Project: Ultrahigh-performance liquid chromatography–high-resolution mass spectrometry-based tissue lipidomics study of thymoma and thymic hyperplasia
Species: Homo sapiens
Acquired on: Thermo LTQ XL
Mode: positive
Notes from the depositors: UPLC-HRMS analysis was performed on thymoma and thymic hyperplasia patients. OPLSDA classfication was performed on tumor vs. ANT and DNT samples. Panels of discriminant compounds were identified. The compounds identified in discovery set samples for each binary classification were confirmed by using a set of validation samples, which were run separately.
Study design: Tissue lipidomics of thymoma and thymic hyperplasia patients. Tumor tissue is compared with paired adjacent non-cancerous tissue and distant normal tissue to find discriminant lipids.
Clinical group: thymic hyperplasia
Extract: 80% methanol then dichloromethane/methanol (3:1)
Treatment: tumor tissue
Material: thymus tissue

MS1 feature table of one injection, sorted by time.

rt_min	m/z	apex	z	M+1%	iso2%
2.68	420.358	3.7e3	-	-	-
2.70	150.112	5.8e3	-	-	-
2.72	527.418	1.3e4	1	29	-
2.72	788.540	7.1e3	1	50	-
2.72	528.495	6.1e3	1	30	-
2.72	198.673	3.1e3	-	-	-
2.74	445.365	1.8e4	1	24	-
2.74	132.137	4.1e3	-	-	-
2.76	240.268	8.1e3	-	-	-
2.76	241.252	3.4e3	-	-	-
2.76	283.299	3.3e3	-	-	-
2.78	640.533	1.6e4	1	41	-
2.78	157.133	1.2e4	-	-	-
2.78	149.128	3.1e3	-	-	-
2.80	516.423	1.6e4	1	23	-
2.80	790.555	6.1e3	1	50	-
2.80	194.060	5.6e3	-	-	-
2.80	184.073	3.5e3	-	-	-
2.84	506.439	1.3e4	1	20	-
2.84	534.470	4.1e3	1	47	-
2.86	382.285	6.5e4	1	17	2
2.88	596.507	1.4e4	1	33	-
2.88	151.061	4.0e3	-	-	-
2.90	834.581	5.9e3	1	47	-
2.90	608.507	3.2e3	-	-	-
2.92	111.091	6.2e4	-	-	-
2.92	590.417	5.6e3	1	36	-
2.92	475.355	5.5e3	1	27	-
2.96	772.547	5.3e4	1	33	3
2.96	800.577	1.0e4	-	-	-
2.96	626.417	6.2e3	1	38	-
2.96	196.777	4.7e3	-	-	-
2.98	355.367	2.9e4	1	12	-
2.98	649.657	1.4e4	1	35	7
2.98	588.287	4.9e3	1	24	-
3.00	514.365	7.9e3	1	24	-
3.00	312.325	7.1e3	-	-	-
3.00	624.538	3.3e3	1	54	-
3.00	500.423	3.1e3	-	-	-
3.04	132.101	6.7e4	-	-	-
3.04	121.122	4.6e4	-	-	-
3.04	552.480	1.2e4	1	25	-
3.04	407.350	3.7e3	-	-	-
3.04	446.373	3.4e3	-	-	-
3.06	111.091	6.7e4	1	5	-
3.06	125.107	2.4e4	-	-	-
3.06	116.106	2.1e4	-	-	-
3.07	118.086	6.9e4	-	-	-
3.07	816.572	1.6e4	-	-	-
3.07	798.561	1.3e4	1	41	-
3.09	818.587	1.4e4	1	42	-
3.09	212.149	7.0e3	-	-	-
3.15	474.391	4.8e3	-	-	-
3.17	774.563	5.6e4	1	36	7
3.17	117.138	3.2e4	-	-	-
3.17	508.454	7.5e3	1	24	-
3.19	159.149	6.2e3	-	-	-
3.19	210.196	3.3e3	-	-	-
3.21	462.413	4.5e3	-	-	-
3.21	273.493	3.4e3	-	-	-
3.23	168.122	1.1e4	-	-	-
3.23	114.110	4.5e3	-	-	-
3.25	218.060	3.5e3	-	-	-
3.27	670.465	1.5e4	1	33	-
3.29	596.220	6.3e3	1	41	22
3.29	572.428	5.0e3	1	36	-
3.31	801.580	5.1e3	-	-	-
3.31	642.433	4.7e3	-	-	-
3.31	464.428	4.0e3	-	-	-
3.33	580.511	5.3e3	1	27	-
3.35	121.122	5.0e4	-	-	-
3.35	196.781	4.6e3	-	-	-
3.37	536.501	1.1e4	-	-	-
3.37	144.981	4.0e3	-	-	-
3.39	817.574	7.2e3	1	13	-
3.41	772.546	4.3e4	1	33	4
3.41	114.091	1.4e4	-	-	-
3.41	698.496	7.4e3	1	47	-
3.41	541.433	4.6e3	-	-	-
3.45	516.424	6.6e4	1	20	2
3.45	488.392	8.8e3	1	27	-
3.47	434.374	2.0e4	1	19	-
3.47	433.365	5.1e3	-	-	-
3.49	415.355	7.3e3	1	18	-
3.49	273.493	3.2e3	-	-	-
3.51	151.096	9.8e3	-	-	-
3.55	604.433	8.2e3	1	40	-
3.57	194.117	4.8e3	-	-	-
3.57	431.350	3.6e3	-	-	-
3.59	171.149	3.9e4	-	-	-
3.59	141.113	1.4e4	-	-	-
3.59	798.561	1.3e4	1	43	-
3.59	476.407	3.6e3	1	33	-
3.62	111.091	6.3e4	-	-	-
3.64	115.122	7.0e4	-	-	-
3.64	462.392	1.3e4	1	29	-
3.64	150.112	7.4e3	-	-	-
3.66	508.433	3.8e3	1	45	-
3.68	198.677	3.4e3	-	-	-
3.70	131.117	4.1e3	-	-	-
3.72	121.122	4.7e4	-	-	-
3.72	640.192	2.2e4	1	41	21
3.72	134.986	8.6e3	-	-	-
3.72	102.125	5.0e3	-	-	-
3.72	536.486	4.3e3	-	-	-
3.72	579.420	3.4e3	2	55	-
3.78	552.194	1.1e4	1	17	20
3.78	580.225	3.1e3	-	-	-
3.80	144.101	1.2e4	-	-	-
3.80	553.193	3.2e3	-	-	-
3.82	556.527	7.5e3	1	37	-
3.82	196.785	4.5e3	-	-	-
3.84	115.122	6.8e4	-	-	-
3.84	111.091	6.4e4	-	-	-
3.84	113.070	5.9e3	-	-	-
3.86	139.122	3.1e4	1	5	-
3.86	184.180	2.0e4	-	-	-
3.86	240.180	7.7e3	-	-	-
3.86	541.434	7.7e3	1	37	-
3.86	156.149	5.6e3	-	-	-
3.86	167.154	4.4e3	-	-	-
3.90	141.138	1.2e4	-	-	-
3.92	624.160	3.4e3	1	41	-
3.94	109.075	6.6e3	-	-	-
3.94	557.406	4.1e3	-	-	-
3.96	358.367	2.2e4	-	-	-
3.96	530.345	1.6e4	-	-	-
3.98	121.122	5.5e4	-	-	-
3.98	171.149	4.1e4	-	-	-
3.98	586.444	5.3e3	1	40	-
4.02	359.369	4.1e3	-	-	-
4.04	330.336	2.8e4	-	-	-
4.04	184.169	1.2e4	-	-	-
4.06	670.466	5.5e4	1	29	6
4.06	726.526	6.0e3	1	41	-
4.06	402.392	3.6e3	-	-	-
4.08	115.122	6.6e4	-	-	-
4.08	648.438	4.8e3	1	38	-
4.08	678.563	3.9e3	1	44	-
4.10	111.091	5.9e4	-	-	-
4.10	776.577	8.1e3	1	40	-
4.12	256.175	3.7e3	-	-	-
4.12	492.458	3.5e3	-	-	-
4.14	776.229	2.2e4	1	57	43
4.14	804.259	1.2e4	1	62	33
4.14	111.055	4.3e3	-	-	-
4.16	774.561	1.4e4	1	39	-
4.17	121.122	6.5e4	-	-	-
4.19	115.122	6.6e4	-	-	-
4.21	556.528	7.0e4	1	24	5
4.21	447.382	5.2e4	-	-	-
4.21	893.756	7.7e3	1	59	20
4.21	469.363	6.1e3	1	18	-
4.21	325.219	5.4e3	-	-	-
4.21	464.407	4.7e3	1	39	-
4.21	915.738	3.8e3	1	69	-
4.23	196.787	5.9e3	-	-	-
4.23	198.679	3.5e3	-	-	-
4.27	816.571	6.3e3	1	38	-
4.29	560.407	7.3e3	1	51	-
4.31	504.439	4.7e4	1	19	4
4.31	453.331	3.5e3	-	-	-
4.33	818.587	6.0e3	-	-	-
4.34	492.402	4.0e3	1	28	-
4.34	832.623	3.6e3	-	-	-
4.36	596.407	6.0e3	1	60	-
4.40	802.594	6.6e4	1	39	8
4.42	784.579	4.0e3	1	49	-
4.44	115.122	6.4e4	-	-	-
4.44	198.677	3.2e3	-	-	-
4.46	800.578	6.2e4	1	36	3
4.46	528.532	9.5e3	1	29	-
4.46	513.485	6.4e3	-	-	-
4.48	964.701	3.4e3	1	43	-
4.50	513.517	6.4e3	-	-	-
4.50	196.787	5.6e3	-	-	-
4.50	824.575	4.9e3	1	40	-
4.50	158.117	3.8e3	-	-	-
4.50	186.148	3.4e3	-	-	-
4.50	819.590	3.1e3	-	-	-
4.51	544.433	7.7e3	1	36	-
4.53	695.512	4.3e3	-	-	-
4.59	145.169	6.6e4	-	-	-
4.59	116.143	3.6e4	1	5	-
4.59	531.348	5.2e3	-	-	-
4.59	196.790	5.1e3	-	-	-
4.61	465.141	4.0e3	-	-	-
4.63	367.225	4.9e3	-	-	-
4.63	273.493	4.0e3	-	-	-
4.63	167.154	3.1e3	-	-	-
4.65	115.122	6.4e4	1	4	-
4.65	111.091	5.8e4	-	-	-
4.65	143.081	3.4e3	-	-	-
4.66	123.091	4.3e3	-	-	-
4.66	146.173	3.6e3	-	-	-
4.66	920.675	3.5e3	1	47	-
4.68	457.434	3.7e3	-	-	-
4.70	171.149	4.3e4	-	-	-
4.72	115.122	6.3e4	-	-	-
4.72	116.143	3.7e4	-	-	-
